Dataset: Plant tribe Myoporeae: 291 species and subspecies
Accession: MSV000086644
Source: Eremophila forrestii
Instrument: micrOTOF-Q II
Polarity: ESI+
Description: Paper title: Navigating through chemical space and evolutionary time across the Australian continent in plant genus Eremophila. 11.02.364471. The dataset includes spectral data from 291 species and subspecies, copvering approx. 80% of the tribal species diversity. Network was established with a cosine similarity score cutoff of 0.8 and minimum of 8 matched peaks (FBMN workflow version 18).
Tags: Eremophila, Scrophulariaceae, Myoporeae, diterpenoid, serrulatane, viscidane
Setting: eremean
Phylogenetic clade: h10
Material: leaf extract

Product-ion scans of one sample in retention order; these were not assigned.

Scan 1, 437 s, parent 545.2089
ProductMz	141.087	175.038	207.065	208.070	369.117
Relative intensity	0.049	0.057	1.000	0.111	0.135

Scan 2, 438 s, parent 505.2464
ProductMz	81.071	121.100	141.093	149.096	150.101	159.098	167.106	168.110	177.115	178.122	293.137	311.148	312.149	329.160	330.173	331.077	345.095
Relative intensity	0.097	0.119	0.137	1.000	0.099	0.131	0.398	0.131	0.047	0.047	0.097	0.448	0.112	0.242	0.081	0.064	0.053

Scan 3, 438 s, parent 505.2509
ProductMz	81.034	81.069	87.084	93.068	121.100	141.090	149.096	150.101	159.098	167.106	177.054	293.141	311.150	312.143	313.164	329.161	330.187	345.100
Relative intensity	0.055	0.136	0.054	0.072	0.064	0.213	1.000	0.229	0.111	0.406	0.053	0.112	0.577	0.109	0.049	0.149	0.050	0.076

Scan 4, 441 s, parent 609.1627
ProductMz	85.026	129.052	301.069	302.071	463.121
Relative intensity	0.116	0.134	1.000	0.255	0.053

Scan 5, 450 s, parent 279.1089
ProductMz	81.031	93.070	95.013	96.016	97.027	105.068	119.085	121.104	129.070	133.065	143.084	147.079	169.102	173.097	175.091	191.105	215.104	243.098
Relative intensity	0.069	0.058	1.000	0.058	0.071	0.134	0.101	0.056	0.060	0.159	0.050	0.161	0.077	0.068	0.050	0.073	0.076	0.104

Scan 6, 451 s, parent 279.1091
ProductMz	81.033	93.070	95.012	96.016	97.029	105.069	117.070	119.084	133.066	146.073	147.081	173.095	175.077	187.111	197.099	215.103	243.100
Relative intensity	0.057	0.078	1.000	0.058	0.053	0.152	0.047	0.089	0.129	0.050	0.125	0.091	0.081	0.043	0.066	0.071	0.081

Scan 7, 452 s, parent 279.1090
ProductMz	81.035	93.070	95.013	96.016	97.029	105.070	119.085	121.066	133.067	145.103	147.080	149.096	169.103	173.094	175.071	197.101	215.108	243.100
Relative intensity	0.047	0.059	1.000	0.094	0.076	0.138	0.059	0.053	0.097	0.062	0.103	0.052	0.049	0.073	0.047	0.071	0.067	0.113

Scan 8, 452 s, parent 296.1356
ProductMz	93.067	95.014	95.049	97.027	105.069	119.085	121.064	133.070	147.079	175.080	187.111	197.096	201.093	215.112	216.104	243.099	244.104	261.110
Relative intensity	0.168	0.903	0.123	0.146	0.147	0.189	0.143	0.121	0.293	0.123	0.142	0.173	0.113	0.340	0.126	1.000	0.176	0.318

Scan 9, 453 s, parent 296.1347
ProductMz	93.069	95.013	95.088	97.028	105.070	121.064	133.066	147.081	149.058	149.097	151.080	175.077	197.097	215.106	225.092	243.102	244.104	261.111
Relative intensity	0.085	1.000	0.097	0.154	0.107	0.122	0.183	0.184	0.168	0.117	0.102	0.212	0.172	0.244	0.114	0.743	0.208	0.165

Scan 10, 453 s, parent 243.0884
ProductMz	91.054	95.013	95.049	103.047	105.071	118.080	119.063	119.091	145.063	147.076	169.104	175.076	179.093	187.082
Relative intensity	0.086	1.000	0.062	0.062	0.240	0.045	0.077	0.060	0.049	0.074	0.068	0.139	0.060	0.051

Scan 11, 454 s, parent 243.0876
ProductMz	91.052	95.014	105.072	117.070	119.087	133.063	143.087	147.077	153.071	154.076	169.099	171.079	175.076	182.070	197.093	225.090	228.091
Relative intensity	0.051	1.000	0.255	0.049	0.141	0.076	0.047	0.126	0.054	0.051	0.058	0.054	0.160	0.081	0.063	0.067	0.048

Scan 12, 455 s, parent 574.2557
ProductMz	261.112	262.113	279.121	280.125	296.149
Relative intensity	1.000	0.166	0.580	0.081	0.084

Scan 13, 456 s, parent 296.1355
ProductMz	95.013	96.015	97.029	105.068	119.087	133.065	147.080	149.098	151.075	163.072	175.075	197.096	215.106	225.093	243.102	244.105	261.111
Relative intensity	1.000	0.066	0.070	0.076	0.041	0.075	0.052	0.045	0.070	0.045	0.147	0.081	0.130	0.085	0.750	0.155	0.092

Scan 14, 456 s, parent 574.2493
ProductMz	261.111	262.115	279.124	280.126	296.148
Relative intensity	1.000	0.170	0.487	0.111	0.077

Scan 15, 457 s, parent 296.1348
ProductMz	95.013	96.017	97.028	105.070	119.086	133.067	147.080	149.095	151.076	163.075	175.076	197.096	215.106	225.090	243.101	244.106	261.114
Relative intensity	1.000	0.055	0.066	0.093	0.054	0.109	0.122	0.060	0.076	0.042	0.142	0.068	0.127	0.140	0.792	0.119	0.090

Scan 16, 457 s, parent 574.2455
ProductMz	261.112	262.115	279.122	280.128	296.151
Relative intensity	1.000	0.110	0.508	0.072	0.044

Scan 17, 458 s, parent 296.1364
ProductMz	95.013	96.017	97.028	105.069	133.066	147.079	149.096	151.077	163.078	175.076	197.098	215.105	225.091	243.101	244.106	261.110
Relative intensity	1.000	0.050	0.071	0.094	0.112	0.127	0.066	0.085	0.043	0.127	0.102	0.095	0.109	0.790	0.147	0.114

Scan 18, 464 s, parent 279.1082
ProductMz	95.013	97.029	105.070	119.084	125.060	143.086	156.093	167.073	169.101	171.114	179.086	182.072	187.112	197.095	215.108	225.092	243.103	244.108
Relative intensity	1.000	0.303	0.186	0.159	0.306	0.279	0.165	0.213	0.693	0.139	0.169	0.142	0.262	0.883	0.346	0.350	0.525	0.149

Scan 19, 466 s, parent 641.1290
ProductMz	137.816	147.063	177.056	178.054	283.305	303.048	309.111	321.086	322.113	339.108	340.124	554.839	633.364
Relative intensity	0.064	0.044	1.000	0.120	0.045	0.114	0.045	0.051	0.052	0.055	0.071	0.044	0.046

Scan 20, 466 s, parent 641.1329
ProductMz	145.027	177.054	178.056	178.103	178.859	301.196	303.053	304.052	321.108	322.102	339.107
Relative intensity	0.074	1.000	0.155	0.067	0.053	0.057	0.245	0.092	0.099	0.055	0.131

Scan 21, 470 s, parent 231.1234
ProductMz	79.054	81.069	91.051	91.079	92.058	93.070	95.012	96.016	105.070	109.062	121.098	122.102	147.073
Relative intensity	0.129	0.088	0.055	0.049	0.048	0.239	1.000	0.086	0.093	0.057	0.408	0.060	0.066

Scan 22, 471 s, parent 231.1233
ProductMz	77.040	79.053	81.072	91.055	93.068	93.099	94.075	95.013	96.012	105.069	109.062	121.063	121.101	122.108	129.074	147.079
Relative intensity	0.049	0.113	0.053	0.077	0.326	0.070	0.047	1.000	0.047	0.124	0.077	0.061	0.490	0.045	0.049	0.061

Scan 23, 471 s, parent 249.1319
ProductMz	69.030	79.054	81.031	85.063	93.068	95.012	95.049	99.043	100.043	105.069	107.046	107.087	119.082	121.101	133.064	143.086	145.100	147.080
Relative intensity	0.055	0.068	0.062	0.087	0.189	1.000	0.066	0.067	0.050	0.219	0.098	0.100	0.070	0.438	0.056	0.075	0.066	0.105

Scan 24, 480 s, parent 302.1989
ProductMz	80.047	146.126	147.122	179.107	258.183
Relative intensity	0.481	0.644	0.721	0.510	1.000

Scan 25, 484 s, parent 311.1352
ProductMz	77.040	79.054	81.032	81.097	85.027	93.071	97.031	99.044	105.070	121.099	122.118	128.044	133.077	145.057	149.098	150.101	167.110	183.089
Relative intensity	0.070	0.076	0.094	0.066	0.124	0.398	0.159	0.085	0.066	0.248	0.063	0.070	0.075	0.078	1.000	0.109	0.163	0.074

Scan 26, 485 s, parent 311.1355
ProductMz	69.034	71.048	77.039	79.054	81.032	85.026	93.069	95.049	97.028	105.070	109.033	111.039	121.101	123.049	149.097	150.103	167.109	183.062
Relative intensity	0.110	0.112	0.070	0.079	0.083	0.078	0.683	0.066	0.302	0.079	0.075	0.073	0.426	0.076	1.000	0.086	0.122	0.060

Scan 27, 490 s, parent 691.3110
ProductMz	137.062	149.096	150.102	151.072	163.075	167.108	168.110	168.142	251.124	311.148	312.153	327.157	329.159	329.287	330.169	345.166	361.095	491.339
Relative intensity	0.184	0.883	0.119	0.071	0.107	0.685	0.096	0.070	0.093	1.000	0.240	0.144	0.630	0.108	0.068	0.069	0.097	0.065

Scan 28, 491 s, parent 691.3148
ProductMz	81.069	137.061	149.097	150.097	167.104	168.111	168.143	275.129	295.132	311.146	312.146	312.222	327.164	329.155	330.169	345.190	361.096	362.098
Relative intensity	0.150	0.169	0.689	0.161	0.606	0.076	0.067	0.066	0.079	1.000	0.149	0.064	0.124	0.447	0.194	0.064	0.074	0.068

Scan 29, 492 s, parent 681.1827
ProductMz	147.037	207.067	208.070	277.067	277.144	315.196	351.101	383.100	384.128	417.063	435.087	435.167	453.107	527.142
Relative intensity	0.041	1.000	0.105	0.059	0.041	0.067	0.150	0.231	0.045	0.048	0.043	0.045	0.042	0.042

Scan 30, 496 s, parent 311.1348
ProductMz	69.033	79.054	81.034	91.053	93.071	97.029	111.042	121.103	131.085	147.083	149.097	150.100	159.080	161.098	177.092	185.094	189.094	259.094
Relative intensity	0.135	0.308	0.124	0.151	0.613	0.319	0.130	0.341	0.206	0.221	1.000	0.118	0.165	0.216	0.182	0.143	0.134	0.136

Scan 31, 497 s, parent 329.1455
ProductMz	67.054	69.035	79.055	81.034	81.070	85.029	93.032	93.070	97.028	109.028	111.044	121.101	122.105	125.059	149.096	150.099	167.106	293.139
Relative intensity	0.041	0.077	0.079	0.079	0.256	0.091	0.061	0.264	0.107	0.051	0.076	0.274	0.041	0.045	1.000	0.133	0.140	0.056

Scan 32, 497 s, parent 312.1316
ProductMz	69.034	79.053	85.064	91.054	93.070	97.029	119.085	121.101	131.086	139.038	147.080	149.096	159.079	161.095	177.088	185.100	195.102	231.101
Relative intensity	0.220	0.329	0.254	0.225	0.615	0.604	0.290	0.407	0.446	0.288	0.512	1.000	0.421	0.246	0.413	0.246	0.280	0.308

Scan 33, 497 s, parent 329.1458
ProductMz	69.033	79.053	81.033	81.068	85.028	93.032	93.070	97.029	99.043	109.028	111.044	121.101	122.106	127.039	149.095	150.099	167.107	293.135
Relative intensity	0.091	0.126	0.094	0.187	0.109	0.083	0.263	0.064	0.054	0.053	0.138	0.292	0.064	0.069	1.000	0.119	0.104	0.045

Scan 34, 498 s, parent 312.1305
ProductMz	91.055	93.070	97.028	119.085	121.101	131.087	147.081	149.095	159.080	161.096	177.090	183.062	185.097	189.091	213.092	231.103	259.098	277.105
Relative intensity	0.265	0.523	0.612	0.339	0.378	0.383	0.474	1.000	0.346	0.223	0.538	0.223	0.223	0.283	0.256	0.365	0.210	0.226

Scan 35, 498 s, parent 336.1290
ProductMz	85.064	97.027	97.065	99.044	105.068	119.085	121.100	131.085	132.089	133.100	142.052	149.096	159.081	177.091	178.093	195.101	203.107	221.116
Relative intensity	0.212	0.204	0.129	0.091	0.097	0.087	0.114	0.503	0.088	0.241	0.166	0.506	0.649	1.000	0.149	0.467	0.225	0.088

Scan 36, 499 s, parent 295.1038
ProductMz	91.054	95.050	97.028	105.072	107.086	119.087	131.084	133.101	145.102	147.080	149.097	159.080	161.095	171.077	185.097	189.092	213.091	231.104
Relative intensity	0.394	0.289	0.969	0.282	0.250	0.545	0.307	0.242	0.244	1.000	0.313	0.298	0.497	0.277	0.529	0.304	0.318	0.298

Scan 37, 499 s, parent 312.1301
ProductMz	85.064	93.069	95.048	97.029	119.086	121.100	131.086	147.080	149.096	159.080	161.097	177.092	183.065	185.096	189.092	195.102	213.090	231.104
Relative intensity	0.288	0.526	0.366	0.854	0.365	0.291	0.582	0.791	1.000	0.772	0.439	0.762	0.301	0.375	0.323	0.352	0.354	0.442

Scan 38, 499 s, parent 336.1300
ProductMz	81.069	85.065	97.029	97.062	105.070	107.085	121.104	131.086	133.101	142.050	149.095	159.080	160.083	177.090	178.092	195.103	196.107	203.106
Relative intensity	0.110	0.300	0.254	0.081	0.106	0.088	0.088	0.493	0.244	0.328	0.541	0.720	0.089	1.000	0.179	0.578	0.077	0.166

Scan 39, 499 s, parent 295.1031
ProductMz	91.054	95.049	97.029	105.069	119.085	131.087	133.104	143.086	147.082	149.097	157.100	159.080	161.095	177.092	185.095	195.095	213.090	231.099
Relative intensity	0.471	0.357	1.000	0.347	0.586	0.381	0.277	0.210	0.792	0.386	0.296	0.455	0.345	0.339	0.420	0.253	0.271	0.217

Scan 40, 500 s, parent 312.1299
ProductMz	85.064	93.069	95.050	97.029	119.086	121.100	131.087	147.081	149.096	159.081	161.098	177.091	183.064	185.095	195.103	213.094	231.101	259.095
Relative intensity	0.452	0.501	0.572	0.869	0.516	0.342	0.577	0.874	0.924	0.729	0.431	1.000	0.428	0.463	0.565	0.410	0.478	0.503

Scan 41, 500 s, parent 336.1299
ProductMz	85.064	91.052	97.028	97.065	119.086	131.085	132.089	133.102	142.050	149.096	159.080	160.085	177.091	178.097	195.102	196.100	203.104	221.114
Relative intensity	0.342	0.087	0.205	0.106	0.092	0.495	0.088	0.222	0.246	0.517	0.625	0.097	1.000	0.086	0.468	0.069	0.185	0.113

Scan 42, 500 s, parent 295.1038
ProductMz	91.053	93.069	95.049	97.028	97.065	105.070	119.085	131.086	133.101	143.087	147.081	149.096	159.080	161.096	177.091	185.095	213.092	231.103
Relative intensity	0.394	0.385	0.585	1.000	0.234	0.273	0.361	0.604	0.309	0.279	0.677	0.475	0.512	0.327	0.748	0.379	0.271	0.240

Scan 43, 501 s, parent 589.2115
ProductMz	149.094	159.078	177.090	183.066	195.102	196.107	207.100	231.101	241.087	249.109	259.096	277.108	278.110	295.119	296.114	377.124	571.204	589.217
Relative intensity	0.060	0.056	0.222	0.136	0.607	0.064	0.077	0.099	0.091	0.124	0.270	0.549	0.126	1.000	0.145	0.068	0.094	0.062

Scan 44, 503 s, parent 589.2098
ProductMz	85.064	95.049	159.082	177.090	183.064	195.100	196.104	207.103	231.100	241.083	249.113	259.096	260.099	277.106	278.107	295.118	296.115	377.118
Relative intensity	0.146	0.104	0.068	0.202	0.192	1.000	0.155	0.150	0.138	0.081	0.069	0.464	0.071	0.608	0.095	0.682	0.103	0.089

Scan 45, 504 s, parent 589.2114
ProductMz	85.065	95.049	149.097	159.079	177.092	183.066	195.102	196.105	201.090	207.102	241.086	259.096	260.105	277.105	278.108	295.116	296.118	377.122
Relative intensity	0.114	0.090	0.124	0.093	0.213	0.153	1.000	0.115	0.090	0.236	0.093	0.488	0.084	0.643	0.094	0.598	0.097	0.097

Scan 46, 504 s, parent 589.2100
ProductMz	85.062	95.047	159.087	177.091	183.065	195.101	196.107	207.104	213.090	231.103	233.118	249.109	259.099	277.108	278.111	295.115	377.124	589.217
Relative intensity	0.096	0.124	0.082	0.240	0.154	1.000	0.148	0.208	0.103	0.107	0.087	0.084	0.460	0.539	0.216	0.599	0.140	0.079

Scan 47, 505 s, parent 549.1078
ProductMz	85.028	97.027	127.039	159.026	301.070	302.070
Relative intensity	0.065	0.065	0.157	0.045	1.000	0.272

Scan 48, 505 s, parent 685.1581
ProductMz	207.064	208.070	296.160	317.063	318.066	351.099	369.118
Relative intensity	1.000	0.197	0.044	0.122	0.046	0.102	0.139

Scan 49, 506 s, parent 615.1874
ProductMz	81.070	93.069	121.099	139.113	149.096	150.099	167.107	207.064	287.055	288.060	289.054	293.143	294.138	311.151	312.157	329.160	330.169	330.223
Relative intensity	0.319	0.085	0.156	0.058	1.000	0.110	0.619	0.056	0.803	0.159	0.055	0.165	0.052	0.248	0.063	0.357	0.072	0.067

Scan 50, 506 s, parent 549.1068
ProductMz	87.005	105.018	109.028	127.040	145.055	159.033	231.044	301.070	302.071	303.093
Relative intensity	0.056	0.073	0.108	0.138	0.104	0.082	0.041	1.000	0.191	0.059

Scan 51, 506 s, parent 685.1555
ProductMz	207.064	208.073	317.057	351.112	369.120
Relative intensity	1.000	0.152	0.132	0.075	0.129

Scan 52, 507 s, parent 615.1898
ProductMz	81.069	82.076	93.072	97.030	121.099	139.115	149.098	150.100	167.106	168.107	287.054	288.056	293.134	311.145	312.149	329.157	330.154
Relative intensity	0.373	0.041	0.050	0.046	0.099	0.049	0.714	0.075	0.761	0.065	1.000	0.238	0.267	0.184	0.083	0.331	0.051

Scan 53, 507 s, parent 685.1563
ProductMz	147.040	207.065	208.067	317.060	351.109	369.118	370.113	370.166
Relative intensity	0.045	1.000	0.132	0.158	0.083	0.213	0.042	0.048

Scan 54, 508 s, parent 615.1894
ProductMz	81.070	121.101	139.111	149.096	150.101	167.107	168.108	287.055	288.061	293.137	294.142	311.149	312.150	329.156	330.160
Relative intensity	0.337	0.137	0.051	1.000	0.096	0.656	0.105	0.894	0.081	0.200	0.056	0.250	0.048	0.267	0.055

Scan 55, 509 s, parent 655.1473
ProductMz	91.055	147.044	148.049	165.053	177.055	178.054	291.083	291.136	309.105	317.064	321.102	339.111	345.089	346.096	347.074	348.081	553.119	582.362
Relative intensity	0.061	1.000	0.271	0.075	0.937	0.154	0.118	0.052	0.134	0.387	0.073	0.166	0.266	0.074	0.384	0.091	0.049	0.060

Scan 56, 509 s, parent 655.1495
ProductMz	147.044	148.049	177.055	178.050	291.084	292.086	309.098	317.069	321.099	339.105	345.092	346.100	347.077	348.075	465.220
Relative intensity	1.000	0.044	0.594	0.103	0.081	0.047	0.079	0.067	0.047	0.059	0.092	0.085	0.296	0.117	0.049

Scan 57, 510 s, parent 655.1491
ProductMz	119.049	147.044	148.048	165.053	177.053	178.057	291.079	309.102	309.148	317.067	321.107	339.096	345.098	347.076	348.075
Relative intensity	0.047	1.000	0.042	0.070	0.542	0.052	0.083	0.094	0.052	0.113	0.069	0.059	0.069	0.306	0.075

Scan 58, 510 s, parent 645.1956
ProductMz	81.069	109.026	121.100	149.096	150.098	165.159	167.107	168.112	189.119	293.133	294.136	303.864	311.144	317.069	317.186	318.069	329.161	330.161
Relative intensity	0.221	0.054	0.059	1.000	0.176	0.053	0.698	0.151	0.052	0.402	0.065	0.057	0.312	0.872	0.046	0.182	0.203	0.066

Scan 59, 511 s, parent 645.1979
ProductMz	81.069	93.069	121.100	139.115	149.096	150.099	167.107	168.119	293.145	311.150	317.063	318.067	329.156	330.155
Relative intensity	0.369	0.043	0.124	0.074	0.852	0.112	0.545	0.083	0.097	0.214	1.000	0.162	0.344	0.086

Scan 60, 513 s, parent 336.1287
ProductMz	81.067	85.063	97.027	97.063	105.071	121.102	131.085	133.099	142.051	149.097	159.080	160.087	175.110	177.091	178.097	195.102	203.106	221.117
Relative intensity	0.116	0.398	0.171	0.148	0.106	0.085	0.576	0.326	0.242	0.438	0.582	0.109	0.097	1.000	0.205	0.493	0.157	0.152

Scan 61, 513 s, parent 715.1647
ProductMz	207.065	208.069	347.075	351.109	369.116	370.118
Relative intensity	1.000	0.106	0.170	0.114	0.167	0.063

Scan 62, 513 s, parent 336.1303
ProductMz	85.064	93.070	97.028	97.066	121.101	131.086	132.090	133.100	142.051	147.083	149.096	159.080	160.085	177.091	178.094	195.102	203.108	221.120
Relative intensity	0.330	0.063	0.161	0.062	0.066	0.443	0.087	0.261	0.114	0.081	0.552	0.539	0.090	1.000	0.103	0.382	0.148	0.092

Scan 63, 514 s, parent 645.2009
ProductMz	81.069	121.103	139.110	149.096	150.100	167.107	168.112	293.138	311.149	312.153	317.064	318.068	329.160
Relative intensity	0.356	0.081	0.088	0.999	0.108	0.590	0.075	0.176	0.221	0.066	1.000	0.219	0.255

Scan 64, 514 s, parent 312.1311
ProductMz	85.065	91.053	97.028	105.069	113.024	119.087	131.085	133.102	147.080	149.096	159.079	177.091	185.101	189.089	195.102	213.090	231.102	241.089
Relative intensity	0.318	0.285	0.762	0.256	0.201	0.262	0.613	0.289	0.611	0.528	0.674	1.000	0.234	0.196	0.446	0.316	0.375	0.198

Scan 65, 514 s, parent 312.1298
ProductMz	85.064	91.055	97.029	119.084	131.085	133.102	147.080	149.096	159.079	171.081	177.091	185.096	195.102	213.092	231.102	241.086	259.095	277.105
Relative intensity	0.243	0.245	0.945	0.314	0.692	0.249	0.516	0.601	0.720	0.206	1.000	0.276	0.371	0.379	0.285	0.203	0.261	0.233

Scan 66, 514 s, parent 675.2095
ProductMz	81.069	121.101	149.097	150.098	167.106	237.079	293.140	311.152	312.153	329.160	330.163	347.077	348.079
Relative intensity	0.203	0.086	0.554	0.097	0.444	0.042	0.126	0.213	0.047	0.297	0.058	1.000	0.179

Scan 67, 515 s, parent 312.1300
ProductMz	85.065	91.055	95.049	97.029	119.087	131.085	133.100	135.081	147.080	149.095	159.081	177.093	185.097	195.102	213.091	231.100	259.098	277.104
Relative intensity	0.399	0.333	0.265	0.872	0.264	0.724	0.298	0.255	0.712	0.659	0.725	1.000	0.235	0.469	0.354	0.391	0.289	0.306

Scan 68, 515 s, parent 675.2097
ProductMz	81.070	93.073	121.103	139.111	149.096	150.100	167.106	168.111	293.141	311.151	312.154	329.159	330.160	347.076	348.079
Relative intensity	0.244	0.044	0.071	0.061	0.676	0.058	0.494	0.051	0.133	0.176	0.041	0.232	0.048	1.000	0.236

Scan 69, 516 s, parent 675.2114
ProductMz	81.069	121.101	149.096	150.099	167.105	168.110	293.139	311.148	329.160	330.159	347.076	348.076
Relative intensity	0.241	0.079	0.578	0.066	0.493	0.045	0.144	0.203	0.188	0.044	1.000	0.224

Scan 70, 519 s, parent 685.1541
ProductMz	145.025	177.055	178.055	321.099	339.108	347.077	348.077
Relative intensity	0.068	1.000	0.118	0.076	0.142	0.215	0.048

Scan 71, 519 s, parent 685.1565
ProductMz	145.024	177.055	178.056	321.093	339.106	340.109	347.077	348.076
Relative intensity	0.041	1.000	0.179	0.083	0.175	0.057	0.265	0.058

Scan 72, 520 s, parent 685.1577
ProductMz	145.029	177.055	178.056	321.097	339.107	347.077
Relative intensity	0.042	1.000	0.076	0.073	0.155	0.179

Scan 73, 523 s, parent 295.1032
ProductMz	79.054	85.065	91.053	95.049	97.028	97.062	99.045	105.070	121.102	131.086	132.091	133.101	149.097	150.098	159.081	160.082	177.091	195.103
Relative intensity	0.120	0.464	0.173	0.178	0.407	0.129	0.111	0.214	0.142	1.000	0.150	0.397	0.664	0.110	0.750	0.127	0.906	0.372

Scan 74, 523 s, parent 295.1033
ProductMz	85.065	91.055	93.070	95.050	97.028	97.064	105.069	121.101	131.086	132.091	133.102	147.080	149.097	150.097	159.079	177.091	178.094	195.100
Relative intensity	0.280	0.123	0.137	0.163	0.428	0.123	0.146	0.139	1.000	0.120	0.282	0.116	0.619	0.104	0.673	0.921	0.095	0.334
